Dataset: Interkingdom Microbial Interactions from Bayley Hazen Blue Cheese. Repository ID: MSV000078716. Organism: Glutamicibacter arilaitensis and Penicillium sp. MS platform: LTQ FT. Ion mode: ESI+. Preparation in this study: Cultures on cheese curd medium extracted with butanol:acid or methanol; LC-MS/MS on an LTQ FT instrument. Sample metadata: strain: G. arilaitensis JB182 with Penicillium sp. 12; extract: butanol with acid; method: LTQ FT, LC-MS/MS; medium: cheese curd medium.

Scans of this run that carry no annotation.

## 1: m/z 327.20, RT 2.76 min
109.1134 / 13 | 133.0387 / 100 | 159.0409 / 28 | 171.0287 / 12 | 177.0037 / 61 |
184.9799 / 38 | 198.9951 / 57 | 209.1226 / 13 | 213.0956 / 42 | 214.9844 / 23 |
221.1335 / 26 | 227.0609 / 30 | 229.1147 / 16 | 233.0567 / 37 | 239.1814 / 19 |
240.9921 / 14 | 251.1154 / 15 | 271.1842 / 22 | 283.2830 / 24 | 285.2318 / 68 |
299.2633 / 33 | 309.2161 / 62

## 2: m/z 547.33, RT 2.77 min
177.0860 / 35 | 221.0450 / 60 | 239.1564 / 15 | 265.1931 / 38 | 309.1876 / 100 |
319.2118 / 20 | 327.2338 / 14 | 353.1773 / 47 | 375.2039 / 56 | 382.9633 / 13 |
397.0127 / 13 | 415.2890 / 32 | 425.2893 / 16 | 450.9861 / 15 | 459.1597 / 51 |
461.3218 / 15 | 462.9800 / 22 | 485.2228 / 14 | 503.3119 / 76 | 512.4902 / 14 |
529.1924 / 88 | 530.3028 / 53

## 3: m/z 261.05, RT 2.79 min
121.0610 / 14 | 132.0732 / 37 | 133.1078 / 17 | 135.1396 / 13 | 149.0359 / 23 |
154.9419 / 11 | 163.0622 / 16 | 173.0559 / 14 | 189.1658 / 11 | 191.0732 / 9 |
201.0380 / 8 | 203.2513 / 10 | 204.1542 / 15 | 205.1508 / 42 | 214.9418 / 93 |
217.1311 / 28 | 219.1229 / 22 | 230.1688 / 9 | 233.0448 / 34 | 243.1162 / 100 |
244.1444 / 17 | 245.1802 / 11

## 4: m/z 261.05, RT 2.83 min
85.9856 / 12 | 131.9954 / 29 | 134.9048 / 12 | 149.0619 / 28 | 159.1586 / 8 |
161.1360 / 19 | 163.2025 / 9 | 169.0415 / 8 | 173.1969 / 16 | 186.1255 / 10 |
191.0574 / 11 | 200.2319 / 10 | 203.1499 / 18 | 204.0132 / 27 | 205.1106 / 47 |
214.9573 / 100 | 217.1338 / 23 | 229.0965 / 24 | 233.0325 / 21 | 242.2674 / 20 |
244.1580 / 9 | 246.0719 / 12

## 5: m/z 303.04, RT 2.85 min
158.9807 / 100 | 257.0765 / 6 | 274.9904 / 35 | 284.3287 / 11

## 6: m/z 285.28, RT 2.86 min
88.8674 / 6 | 94.9776 / 5 | 103.0080 / 12 | 109.0564 / 5 | 117.0526 / 8 |
120.9958 / 5 | 139.1012 / 5 | 148.9605 / 4 | 159.1770 / 6 | 163.1808 / 4 |
173.1505 / 7 | 177.2012 / 5 | 187.2342 / 8 | 191.2432 / 5 | 201.0975 / 14 |
215.2242 / 10 | 229.0789 / 16 | 239.1634 / 6 | 243.2789 / 5 | 267.0851 / 10 |
268.9515 / 100

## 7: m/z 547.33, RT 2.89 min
174.9318 / 20 | 177.0259 / 49 | 221.0843 / 49 | 265.0607 / 78 | 309.1023 / 100 |
311.1651 / 15 | 319.2090 / 15 | 327.1815 / 23 | 352.9521 / 28 | 371.2014 / 29 |
375.1965 / 27 | 396.7785 / 16 | 415.1024 / 23 | 459.3193 / 83 | 462.8190 / 15 |
483.8665 / 15 | 485.2869 / 35 | 503.2602 / 68 | 511.3669 / 27 | 528.5911 / 22 |
529.2734 / 40 | 530.3146 / 20

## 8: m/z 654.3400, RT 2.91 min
283.3103 / 33 | 284.3289 / 8 | 311.3383 / 6 | 568.8444 / 4 | 590.6412 / 5 |
592.0708 / 5 | 607.5621 / 4 | 608.7380 / 6 | 621.5260 / 5 | 623.3036 / 9 |
631.2783 / 5 | 635.2945 / 6 | 636.1454 / 10 | 637.2506 / 100

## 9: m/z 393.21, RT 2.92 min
223.1588 / 15 | 261.3243 / 14 | 264.8708 / 24 | 276.8805 / 16 | 281.1811 / 20 |
295.3157 / 39 | 305.2723 / 19 | 308.2749 / 15 | 321.7419 / 21 | 323.9412 / 14 |
331.1920 / 12 | 337.1313 / 100 | 347.2709 / 25 | 347.9937 / 19 | 349.2151 / 71 |
350.1096 / 20 | 361.2789 / 21 | 365.2075 / 17 | 375.3373 / 86 | 376.3323 / 13 |
377.8622 / 14 | 384.8738 / 25

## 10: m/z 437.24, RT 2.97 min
195.1862 / 9 | 234.8914 / 10 | 244.1449 / 17 | 263.2466 / 19 | 265.2418 / 31 |
275.2427 / 10 | 287.1898 / 18 | 290.8859 / 18 | 295.2983 / 21 | 303.1336 / 82 |
304.2203 / 41 | 305.2408 / 14 | 307.2202 / 12 | 347.1075 / 10 | 349.2609 / 26 |
362.8701 / 17 | 391.3850 / 15 | 393.1498 / 71 | 405.2744 / 43 | 407.2480 / 17 |
413.6800 / 18 | 419.2509 / 100

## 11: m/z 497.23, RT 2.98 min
214.9919 / 10 | 243.2190 / 7 | 271.3271 / 11 | 282.0518 / 12 | 303.3689 / 21 |
351.8770 / 24 | 369.0154 / 25 | 371.3742 / 8 | 377.1263 / 8 | 378.0972 / 10 |
379.2782 / 7 | 383.7267 / 11 | 407.4471 / 9 | 412.1167 / 9 | 412.9428 / 21 |
433.8060 / 29 | 441.3060 / 23 | 459.3738 / 8 | 460.2856 / 8 | 465.4749 / 100 |
468.7454 / 8 | 479.3415 / 46

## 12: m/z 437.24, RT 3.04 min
173.1830 / 44 | 187.1275 / 34 | 196.9927 / 30 | 242.8841 / 30 | 261.1817 / 28 |
265.3069 / 65 | 303.2699 / 100 | 325.2660 / 19 | 327.3505 / 41 | 339.1183 / 27 |
349.3475 / 74 | 350.4099 / 24 | 354.7125 / 22 | 355.3205 / 19 | 365.1614 / 28 |
369.1242 / 53 | 377.0073 / 38 | 392.3964 / 44 | 405.3814 / 83 | 418.4649 / 26 |
419.4630 / 59 | 420.4554 / 28

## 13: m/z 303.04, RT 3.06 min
158.9756 / 100 | 257.0300 / 6 | 275.0764 / 35 | 284.3081 / 13 | 285.1650 / 7

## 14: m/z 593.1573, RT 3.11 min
295.1433 / 37 | 311.2455 / 34 | 312.9089 / 38 | 355.0864 / 79 | 365.1638 / 50 |
382.9296 / 36 | 429.6818 / 57 | 496.1813 / 58 | 507.2249 / 62 | 507.9136 / 34 |
508.7248 / 36 | 529.9796 / 85 | 531.0315 / 61 | 540.6796 / 41 | 547.0230 / 70 |
548.3925 / 86 | 549.2850 / 63 | 560.4606 / 33 | 561.5632 / 100 | 570.1564 / 56 |
575.2723 / 85 | 584.4086 / 42

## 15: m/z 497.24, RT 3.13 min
225.0847 / 15 | 233.1553 / 14 | 239.2212 / 20 | 277.1900 / 23 | 311.0726 / 27 |
321.3179 / 15 | 324.1889 / 18 | 342.8464 / 17 | 369.0015 / 22 | 398.4303 / 15 |
411.8490 / 22 | 416.2200 / 15 | 423.2030 / 27 | 433.9171 / 44 | 447.4578 / 36 |
450.9417 / 26 | 453.2881 / 25 | 459.2520 / 14 | 465.3170 / 94 | 466.2138 / 28 |
479.3255 / 100 | 483.7236 / 21

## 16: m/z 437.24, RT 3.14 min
135.1083 / 8 | 239.1967 / 11 | 259.2299 / 9 | 265.1509 / 39 | 287.2644 / 15 |
303.2186 / 100 | 304.2203 / 25 | 323.0709 / 23 | 349.2424 / 20 | 351.8991 / 12 |
355.0678 / 8 | 375.1085 / 16 | 376.3012 / 15 | 390.3379 / 10 | 391.3877 / 24 |
393.4432 / 10 | 405.2214 / 17 | 406.6675 / 16 | 407.4461 / 8 | 415.8848 / 7 |
418.3274 / 17 | 419.2591 / 46

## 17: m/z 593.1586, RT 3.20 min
295.2525 / 32 | 337.1948 / 30 | 355.1205 / 58 | 365.1786 / 25 | 373.0188 / 25 |
383.0918 / 27 | 430.2485 / 18 | 473.1257 / 20 | 507.4790 / 75 | 508.2924 / 22 |
509.0222 / 23 | 529.8495 / 100 | 531.0822 / 35 | 541.3829 / 30 | 547.3530 / 71 |
548.5479 / 44 | 550.1927 / 18 | 560.6607 / 38 | 561.4883 / 50 | 574.2307 / 21 |
575.2059 / 23 | 576.2015 / 22

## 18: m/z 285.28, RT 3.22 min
89.0134 / 5 | 102.9980 / 8 | 117.0636 / 5 | 159.1916 / 6 | 163.1935 / 6 |
173.1197 / 7 | 187.1918 / 9 | 215.1940 / 11 | 229.1312 / 12 | 267.0995 / 7 |
268.9280 / 100

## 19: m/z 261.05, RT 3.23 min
121.1277 / 8 | 132.0896 / 18 | 135.0532 / 9 | 147.1128 / 9 | 149.1316 / 26 |
151.0582 / 8 | 163.0924 / 32 | 177.2069 / 8 | 189.1602 / 11 | 190.0933 / 8 |
191.2435 / 17 | 198.1663 / 10 | 199.2057 / 14 | 201.0948 / 16 | 205.1243 / 23 |
215.0924 / 69 | 217.2179 / 22 | 219.0943 / 12 | 225.1066 / 15 | 229.1564 / 14 |
233.0514 / 17 | 243.2397 / 100

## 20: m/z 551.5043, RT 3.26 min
199.1460 / 5 | 239.0901 / 11 | 295.2737 / 100 | 313.1799 / 17 | 323.1918 / 17 |
368.9744 / 4 | 404.8615 / 4 | 415.1504 / 5 | 466.3143 / 4 | 488.1294 / 16 |
488.9907 / 5 | 504.4265 / 4 | 507.3413 / 4 | 519.2784 / 20 | 520.3883 / 8 |
528.2700 / 9 | 532.9769 / 7

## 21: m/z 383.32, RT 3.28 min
110.9737 / 7 | 123.0312 / 32 | 125.1627 / 8 | 136.9732 / 24 | 138.8623 / 9 |
151.1565 / 16 | 155.0619 / 27 | 165.1696 / 8 | 182.9724 / 6 | 211.1006 / 30 |
221.1374 / 11 | 239.2127 / 100 | 257.3034 / 8 | 295.3441 / 16 | 297.8905 / 12 |
298.9559 / 7 | 312.7977 / 8 | 321.1384 / 26 | 327.2857 / 8 | 337.2112 / 24 |
351.3136 / 7 | 355.1474 / 7

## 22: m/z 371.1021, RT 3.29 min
133.0706 / 8 | 177.0447 / 8 | 283.1106 / 12 | 284.0731 / 6 | 309.0344 / 5 |
355.0211 / 22 | 356.1032 / 100

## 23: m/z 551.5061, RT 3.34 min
199.1480 / 4 | 295.1763 / 100 | 312.8602 / 28 | 323.3984 / 19 | 388.0446 / 4 |
430.4188 / 5 | 465.6958 / 5 | 466.8234 / 5 | 487.8870 / 13 | 519.3248 / 11 |
520.1843 / 6 | 533.2939 / 8

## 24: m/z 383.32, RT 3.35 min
123.0672 / 30 | 125.0661 / 10 | 137.1063 / 26 | 151.1660 / 12 | 155.0986 / 16 |
165.1157 / 13 | 183.1280 / 4 | 211.2174 / 24 | 221.2114 / 16 | 239.1862 / 100 |
295.2591 / 7 | 327.1264 / 6 | 365.2646 / 6

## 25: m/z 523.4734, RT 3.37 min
193.1674 / 7 | 211.2274 / 18 | 215.0699 / 13 | 239.3019 / 19 | 241.0217 / 8 |
267.2383 / 9 | 279.1353 / 18 | 280.7392 / 9 | 295.3047 / 100 | 313.2164 / 33 |
351.2757 / 20 | 353.1788 / 11 | 403.3640 / 27 | 433.2745 / 16 | 434.7182 / 12 |
437.9091 / 18 | 449.4369 / 11 | 460.2080 / 8 | 479.3570 / 19 | 492.1365 / 7 |
504.9685 / 8 | 515.0303 / 10

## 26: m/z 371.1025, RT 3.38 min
133.0237 / 7 | 176.9916 / 8 | 283.1236 / 15 | 327.1953 / 4 | 355.2677 / 22 |
356.0706 / 100

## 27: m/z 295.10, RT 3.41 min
206.9991 / 100 | 209.0362 / 10 | 224.9189 / 49 | 226.9795 / 4 | 277.2015 / 5

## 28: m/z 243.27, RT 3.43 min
89.0500 / 21 | 117.0430 / 21 | 128.9977 / 27 | 133.0414 / 26 | 135.0368 / 58 |
159.1650 / 43 | 161.0200 / 25 | 167.1463 / 20 | 171.0889 / 21 | 173.0620 / 21 |
181.0316 / 42 | 182.9552 / 50 | 185.0196 / 21 | 187.0795 / 32 | 197.1055 / 71 |
199.1481 / 71 | 201.2145 / 52 | 207.1820 / 26 | 211.0692 / 61 | 214.9998 / 61 |
222.9314 / 20 | 225.0269 / 100

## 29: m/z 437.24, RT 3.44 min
173.0852 / 20 | 195.2319 / 18 | 219.1723 / 16 | 247.1135 / 29 | 260.9358 / 21 |
295.2245 / 17 | 303.2593 / 100 | 321.1648 / 19 | 331.3188 / 19 | 348.6760 / 19 |
352.6988 / 22 | 357.1418 / 26 | 368.9272 / 19 | 383.7821 / 16 | 391.4590 / 22 |
393.2180 / 66 | 405.1026 / 33 | 406.4202 / 19 | 407.0758 / 43 | 418.4804 / 50 |
419.1886 / 68 | 428.4655 / 19

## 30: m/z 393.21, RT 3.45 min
145.1005 / 11 | 213.0673 / 16 | 223.1384 / 11 | 225.1318 / 15 | 261.2054 / 23 |
273.7438 / 15 | 281.2684 / 18 | 282.8811 / 17 | 295.2399 / 74 | 301.1107 / 10 |
305.1474 / 19 | 307.2487 / 10 | 335.1565 / 11 | 336.9618 / 74 | 342.9085 / 12 |
347.1492 / 61 | 349.0539 / 100 | 350.2603 / 25 | 359.2139 / 13 | 361.1437 / 49 |
375.2488 / 79 | 384.2550 / 11

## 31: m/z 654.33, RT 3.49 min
283.3400 / 28 | 284.3509 / 5 | 415.1621 / 4 | 565.3053 / 4 | 621.4318 / 10 |
635.3741 / 5 | 636.4834 / 15 | 637.2252 / 100

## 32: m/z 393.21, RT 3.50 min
123.0641 / 9 | 133.1233 / 11 | 176.9195 / 7 | 207.7818 / 9 | 243.1807 / 8 |
279.0045 / 14 | 281.3170 / 56 | 283.0478 / 10 | 285.0887 / 9 | 295.2299 / 42 |
305.3474 / 10 | 312.9050 / 41 | 317.2452 / 12 | 319.3281 / 13 | 330.1657 / 16 |
334.9259 / 12 | 336.9286 / 63 | 347.1616 / 10 | 349.1930 / 45 | 364.8776 / 10 |
375.2368 / 100 | 384.2347 / 42

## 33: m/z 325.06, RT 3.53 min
123.0589 / 26 | 135.1473 / 14 | 148.8560 / 12 | 199.1781 / 27 | 211.0564 / 21 |
225.0044 / 15 | 227.1762 / 22 | 234.1236 / 14 | 235.0434 / 39 | 245.2876 / 30 |
255.2063 / 11 | 263.2222 / 27 | 265.2062 / 21 | 269.1252 / 25 | 279.2057 / 67 |
280.0241 / 13 | 281.1992 / 27 | 289.3530 / 19 | 293.2366 / 31 | 297.1354 / 35 |
307.0763 / 100 | 316.1584 / 22

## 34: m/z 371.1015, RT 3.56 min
133.0644 / 14 | 177.0716 / 10 | 283.1126 / 14 | 284.1371 / 5 | 355.0712 / 18 |
356.1162 / 100

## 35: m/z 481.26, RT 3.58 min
182.1812 / 26 | 196.2240 / 31 | 244.9402 / 22 | 273.1183 / 26 | 287.2764 / 25 |
290.3156 / 22 | 349.2193 / 38 | 352.1400 / 26 | 365.2141 / 28 | 390.9395 / 23 |
400.7863 / 22 | 421.4617 / 20 | 435.1499 / 28 | 436.4608 / 36 | 437.3271 / 58 |
438.3377 / 20 | 449.2853 / 62 | 453.3664 / 23 | 458.3376 / 37 | 463.2539 / 100 |
464.1875 / 31 | 471.4252 / 28

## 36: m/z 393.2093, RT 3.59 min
137.0765 / 23 | 199.1751 / 9 | 213.1651 / 8 | 215.1215 / 22 | 217.1363 / 22 |
265.0572 / 10 | 279.1595 / 9 | 287.3054 / 11 | 295.3439 / 57 | 299.2488 / 16 |
305.0512 / 19 | 311.3431 / 9 | 328.2138 / 20 | 330.1351 / 19 | 333.2805 / 14 |
337.1152 / 71 | 344.0937 / 13 | 347.1772 / 32 | 349.3637 / 59 | 375.3393 / 100 |
377.8616 / 11 | 384.8737 / 11

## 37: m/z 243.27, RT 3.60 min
88.9972 / 9 | 98.9028 / 10 | 103.0112 / 12 | 109.0034 / 10 | 111.0465 / 31 |
132.9876 / 12 | 135.1125 / 24 | 137.0759 / 19 | 155.0368 / 29 | 161.1771 / 12 |
171.0551 / 10 | 181.1412 / 20 | 182.0144 / 26 | 183.0536 / 42 | 186.9605 / 23 |
197.0254 / 54 | 199.0576 / 32 | 201.1000 / 23 | 206.9816 / 18 | 211.1180 / 22 |
215.1479 / 39 | 225.1569 / 100

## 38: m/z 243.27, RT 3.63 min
117.0240 / 24 | 123.0374 / 17 | 133.0152 / 36 | 135.0551 / 44 | 145.1528 / 28 |
155.0573 / 23 | 159.0780 / 32 | 169.1333 / 36 | 173.1550 / 32 | 181.0905 / 27 |
183.1251 / 71 | 187.0894 / 32 | 189.0231 / 19 | 197.0318 / 65 | 199.1422 / 52 |
201.2067 / 23 | 209.1868 / 15 | 211.1662 / 33 | 215.0464 / 51 | 216.1036 / 25 |
225.1065 / 100 | 226.1061 / 17

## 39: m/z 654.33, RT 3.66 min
568.9361 / 5 | 591.4797 / 4 | 609.1674 / 4 | 623.4455 / 5 | 636.5123 / 20 |
637.2919 / 100

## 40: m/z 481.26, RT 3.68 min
195.1183 / 57 | 196.0770 / 35 | 199.0811 / 40 | 267.1938 / 34 | 273.2086 / 45 |
287.1987 / 62 | 303.1791 / 37 | 304.1848 / 34 | 365.2198 / 66 | 393.3986 / 33 |
394.2389 / 51 | 397.0344 / 32 | 407.1468 / 33 | 420.2251 / 62 | 436.2346 / 38 |
437.2664 / 74 | 438.2939 / 56 | 449.5375 / 52 | 462.3087 / 100 | 463.0065 / 58 |
463.7548 / 31 | 464.4904 / 37

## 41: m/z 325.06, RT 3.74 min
97.0363 / 31 | 133.1238 / 31 | 135.1600 / 26 | 140.9526 / 42 | 143.0523 / 27 |
149.0801 / 26 | 181.0696 / 26 | 195.0097 / 37 | 197.1013 / 26 | 199.1344 / 58 |
203.1621 / 25 | 233.8599 / 47 | 234.9496 / 100 | 236.9554 / 50 | 251.1905 / 48 |
255.2241 / 29 | 265.0560 / 27 | 269.1444 / 23 | 279.1818 / 93 | 293.1233 / 72 |
297.3238 / 52 | 306.7198 / 65

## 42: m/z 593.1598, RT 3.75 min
310.2890 / 36 | 337.2340 / 45 | 354.2039 / 29 | 354.8066 / 43 | 419.1387 / 35 |
423.3445 / 30 | 430.0253 / 33 | 437.3385 / 32 | 507.1820 / 40 | 507.8637 / 28 |
520.9323 / 29 | 529.3627 / 68 | 530.6130 / 33 | 536.5125 / 35 | 540.9688 / 33 |
547.2734 / 44 | 548.4195 / 53 | 549.3815 / 38 | 560.3970 / 30 | 561.4021 / 99 |
574.4919 / 66 | 575.2914 / 100

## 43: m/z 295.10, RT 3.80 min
206.9888 / 100 | 209.0971 / 13 | 224.9873 / 49 | 277.2720 / 4

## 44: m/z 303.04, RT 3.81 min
159.0677 / 100 | 215.0752 / 4 | 257.1435 / 6 | 274.9935 / 40

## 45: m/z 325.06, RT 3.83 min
97.0526 / 19 | 111.0247 / 16 | 121.1223 / 15 | 123.1406 / 21 | 141.1540 / 16 |
171.1225 / 9 | 185.1401 / 12 | 195.1042 / 12 | 235.0304 / 37 | 237.0976 / 9 |
239.2169 / 10 | 243.2717 / 24 | 252.2030 / 16 | 255.1100 / 12 | 265.2100 / 14 |
267.2969 / 10 | 279.2957 / 27 | 282.8885 / 12 | 288.2638 / 9 | 293.1895 / 39 |
297.0611 / 19 | 307.2211 / 100

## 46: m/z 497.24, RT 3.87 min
170.9845 / 12 | 230.2171 / 26 | 232.9820 / 13 | 277.0003 / 9 | 278.8126 / 17 |
297.3422 / 12 | 310.0884 / 14 | 322.8834 / 12 | 346.9534 / 11 | 351.1478 / 28 |
365.3524 / 15 | 384.8371 / 15 | 409.3427 / 19 | 433.4378 / 27 | 437.1614 / 16 |
452.2972 / 14 | 459.3306 / 17 | 465.2696 / 100 | 469.2273 / 9 | 478.5338 / 33 |
479.3391 / 78 | 482.7465 / 9

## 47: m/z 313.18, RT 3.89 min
95.0294 / 22 | 105.0905 / 15 | 108.9998 / 15 | 123.1518 / 14 | 145.0595 / 16 |
158.9551 / 61 | 163.1031 / 13 | 170.9472 / 17 | 176.9946 / 23 | 184.9828 / 92 |
195.0745 / 25 | 199.0727 / 70 | 209.1233 / 19 | 211.1116 / 19 | 213.0411 / 58 |
227.0782 / 26 | 239.1696 / 26 | 257.3182 / 44 | 267.2668 / 28 | 271.0930 / 100 |
285.1019 / 78 | 295.1027 / 91

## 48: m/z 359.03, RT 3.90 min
211.1852 / 7 | 230.1739 / 6 | 256.2582 / 5 | 267.1610 / 8 | 268.0112 / 18 |
268.9963 / 64 | 270.0643 / 100 | 271.0404 / 51 | 285.8729 / 5 | 286.9156 / 23 |
287.9381 / 40 | 289.0667 / 16 | 296.2308 / 9 | 297.1567 / 8 | 313.2165 / 9 |
313.8372 / 6 | 327.1965 / 34 | 330.2747 / 6 | 340.3951 / 27 | 341.1154 / 13 |
341.9840 / 12 | 353.3075 / 6

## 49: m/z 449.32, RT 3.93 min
197.0791 / 22 | 255.2569 / 10 | 304.0612 / 18 | 305.2846 / 12 | 307.0258 / 10 |
330.2052 / 14 | 337.3044 / 13 | 338.6770 / 15 | 349.2934 / 15 | 351.0279 / 11 |
361.2046 / 63 | 369.2135 / 19 | 373.0713 / 12 | 375.3268 / 19 | 376.6614 / 19 |
393.2068 / 71 | 417.3439 / 25 | 419.3245 / 15 | 428.1620 / 21 | 430.3709 / 50 |
431.2125 / 38 | 433.0164 / 100

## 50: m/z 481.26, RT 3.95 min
186.2108 / 27 | 195.1040 / 75 | 199.1604 / 47 | 211.0531 / 27 | 261.2575 / 31 |
271.8650 / 31 | 286.2656 / 58 | 287.3113 / 27 | 303.3260 / 57 | 304.1940 / 33 |
317.0907 / 47 | 374.2627 / 37 | 382.9310 / 56 | 411.0592 / 48 | 423.4726 / 48 |
432.1601 / 46 | 437.2392 / 100 | 443.2315 / 53 | 449.2275 / 40 | 460.4162 / 50 |
463.2203 / 95 | 464.2350 / 31

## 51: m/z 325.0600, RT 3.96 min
143.9077 / 18 | 163.1181 / 17 | 177.1289 / 21 | 185.2163 / 21 | 187.1737 / 20 |
191.9480 / 17 | 193.1813 / 25 | 199.0065 / 48 | 205.0582 / 18 | 213.1543 / 16 |
235.1014 / 34 | 249.0113 / 19 | 250.0694 / 35 | 263.1714 / 19 | 265.1589 / 26 |
267.0380 / 24 | 279.0594 / 72 | 281.0831 / 19 | 289.0732 / 27 | 296.9987 / 48 |
307.1040 / 100 | 316.1182 / 38

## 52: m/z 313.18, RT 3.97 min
95.0075 / 17 | 105.0548 / 14 | 109.0277 / 16 | 145.0760 / 14 | 151.1306 / 12 |
159.0133 / 70 | 171.0820 / 14 | 184.9761 / 87 | 195.1909 / 16 | 199.0587 / 59 |
208.9478 / 23 | 211.0460 / 31 | 213.0768 / 66 | 221.0851 / 9 | 227.0655 / 35 |
239.0939 / 14 | 241.1380 / 22 | 257.2334 / 46 | 267.1059 / 38 | 271.2223 / 57 |
285.1818 / 75 | 295.2363 / 100

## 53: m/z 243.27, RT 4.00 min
72.9864 / 47 | 84.9667 / 22 | 88.9669 / 21 | 111.0321 / 28 | 132.9815 / 47 |
135.0220 / 52 | 142.0317 / 21 | 145.0770 / 36 | 152.9654 / 28 | 157.1188 / 29 |
169.0923 / 31 | 173.2003 / 28 | 181.1072 / 42 | 183.1904 / 100 | 187.0790 / 31 |
197.1053 / 67 | 199.1445 / 45 | 201.0545 / 23 | 210.9743 / 56 | 215.0613 / 50 |
225.0766 / 90 | 226.0619 / 21

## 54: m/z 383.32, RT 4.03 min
123.0264 / 13 | 137.0847 / 17 | 155.1390 / 44 | 183.0088 / 14 | 189.0410 / 8 |
211.0981 / 16 | 212.1309 / 6 | 239.0387 / 100 | 289.2932 / 7 | 293.2500 / 9 |
295.1892 / 55 | 303.0776 / 6 | 307.1561 / 8 | 313.0524 / 17 | 319.6734 / 8 |
327.2110 / 36 | 336.3213 / 9 | 337.3015 / 41 | 339.1815 / 8 | 351.2443 / 23 |
354.3525 / 7 | 365.1446 / 22

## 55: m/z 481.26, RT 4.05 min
196.1317 / 29 | 197.1798 / 18 | 286.0857 / 18 | 295.1553 / 29 | 309.2343 / 20 |
312.7119 / 21 | 315.1223 / 16 | 317.1378 / 22 | 336.1520 / 18 | 369.1548 / 22 |
375.2611 / 17 | 393.3735 / 45 | 394.4326 / 16 | 401.3282 / 19 | 419.1463 / 30 |
425.1367 / 23 | 437.1479 / 100 | 438.5044 / 19 | 449.4831 / 45 | 462.3994 / 35 |
463.4444 / 31 | 472.2744 / 18

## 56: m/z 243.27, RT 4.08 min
95.0223 / 20 | 98.9409 / 22 | 107.0237 / 20 | 110.9265 / 19 | 121.0756 / 24 |
123.1214 / 20 | 131.0158 / 19 | 133.0591 / 50 | 135.0470 / 36 | 137.0791 / 50 |
173.1539 / 34 | 180.9898 / 54 | 182.9720 / 73 | 187.0922 / 46 | 191.2149 / 23 |
197.1522 / 94 | 199.1755 / 100 | 201.0266 / 27 | 209.2593 / 28 | 211.0961 / 42 |
215.0258 / 62 | 225.0585 / 92

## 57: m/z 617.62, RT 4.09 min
369.1942 / 12 | 418.1096 / 12 | 425.0429 / 100 | 426.2350 / 19 | 459.4075 / 37 |
475.2205 / 45 | 487.4748 / 13 | 499.2178 / 21 | 500.1675 / 36 | 531.1952 / 16 |
533.1414 / 15 | 553.3745 / 13 | 554.3539 / 19 | 555.3271 / 13 | 560.6085 / 19 |
571.3262 / 28 | 572.6243 / 12 | 581.4347 / 12 | 585.2948 / 22 | 599.2834 / 33 |
600.1399 / 23 | 603.2030 / 31

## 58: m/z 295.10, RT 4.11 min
206.9712 / 100 | 209.0033 / 14 | 224.8871 / 52 | 226.9718 / 4 | 249.0483 / 4 |
277.2211 / 4

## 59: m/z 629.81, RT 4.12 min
215.2416 / 17 | 289.0956 / 10 | 303.2937 / 20 | 391.2463 / 11 | 405.1709 / 8 |
416.4848 / 8 | 452.3521 / 10 | 522.8391 / 15 | 527.2470 / 16 | 532.9899 / 10 |
545.0226 / 8 | 549.2737 / 8 | 565.5154 / 19 | 567.1080 / 12 | 581.0876 / 9 |
584.3457 / 14 | 591.3295 / 11 | 593.4301 / 12 | 601.4945 / 8 | 609.0029 / 8 |
611.2708 / 100 | 612.3252 / 39

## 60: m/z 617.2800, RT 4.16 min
289.7163 / 16 | 291.2860 / 24 | 351.2096 / 23 | 425.1693 / 100 | 459.1785 / 50 |
475.5237 / 64 | 481.4427 / 19 | 499.1743 / 58 | 500.0401 / 40 | 532.1305 / 31 |
533.2805 / 20 | 540.2150 / 17 | 543.2181 / 21 | 553.7441 / 26 | 554.8618 / 16 |
571.3581 / 39 | 573.0453 / 17 | 585.0303 / 28 | 585.9978 / 34 | 595.3456 / 31 |
599.1142 / 68 | 607.7639 / 20
